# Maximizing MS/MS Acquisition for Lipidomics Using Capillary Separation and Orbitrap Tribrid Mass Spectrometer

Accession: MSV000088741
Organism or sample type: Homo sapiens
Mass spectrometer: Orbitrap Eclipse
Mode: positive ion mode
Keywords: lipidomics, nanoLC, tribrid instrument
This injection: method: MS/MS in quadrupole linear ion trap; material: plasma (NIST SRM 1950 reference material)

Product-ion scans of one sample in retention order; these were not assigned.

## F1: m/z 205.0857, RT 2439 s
96.984 | 28
118.970 | 18
121.130 | 16
122.019 | 22
132.138 | 19
148.989 | 25
149.963 | 100
160.106 | 17
163.964 | 33
177.875 | 16

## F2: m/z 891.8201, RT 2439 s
87.952 | 30
95.112 | 9
577.496 | 32
578.552 | 100
601.361 | 8
618.401 | 8
623.422 | 14
747.201 | 8
747.665 | 17
806.686 | 8

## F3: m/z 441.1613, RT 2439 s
58.923 | 31
99.066 | 48
117.051 | 15
353.239 | 12
355.849 | 25
357.748 | 49
371.795 | 100
382.269 | 13
394.008 | 13
399.899 | 38

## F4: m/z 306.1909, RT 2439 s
56.962 | 10
73.054 | 15
83.077 | 7
88.055 | 35
89.073 | 8
95.026 | 7
99.086 | 100
113.115 | 6
199.839 | 6
218.038 | 12

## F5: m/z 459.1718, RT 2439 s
149.973 | 45
159.047 | 70
167.009 | 55
221.013 | 53
225.020 | 100
225.971 | 92
239.119 | 57
240.164 | 49
300.044 | 75
383.264 | 64

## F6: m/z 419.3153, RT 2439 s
56.988 | 29
71.011 | 83
72.045 | 31
84.995 | 40
89.119 | 22
148.943 | 78
149.998 | 32
151.059 | 36
171.155 | 85
172.127 | 100

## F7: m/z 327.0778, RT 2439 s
57.016 | 8
72.951 | 6
95.062 | 8
98.922 | 18
221.042 | 74
225.091 | 36
227.128 | 6
233.251 | 6
234.091 | 12
239.054 | 100

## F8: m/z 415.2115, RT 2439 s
74.045 | 6
91.122 | 5
98.989 | 4
111.057 | 5
118.990 | 100
120.064 | 57
129.037 | 8
255.262 | 4
345.134 | 7
346.005 | 15

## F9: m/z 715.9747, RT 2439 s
370.342 | 58
385.743 | 73
427.774 | 76
442.696 | 29
469.780 | 81
484.721 | 29
511.975 | 100
515.908 | 42
543.908 | 38
607.030 | 55

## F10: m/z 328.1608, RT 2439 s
56.990 | 7
72.980 | 5
90.980 | 5
98.962 | 15
221.024 | 64
225.020 | 23
227.063 | 6
232.988 | 5
239.084 | 100
328.163 | 67

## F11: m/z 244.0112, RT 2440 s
54.965 | 76
73.028 | 18
83.072 | 100
85.036 | 4
112.027 | 7
132.038 | 3
159.887 | 19
198.131 | 4
216.038 | 8
225.954 | 5

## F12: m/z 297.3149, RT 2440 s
56.994 | 28
68.955 | 17
73.059 | 23
81.114 | 24
90.963 | 32
97.007 | 12
225.039 | 45
227.074 | 100
228.977 | 17
280.962 | 15
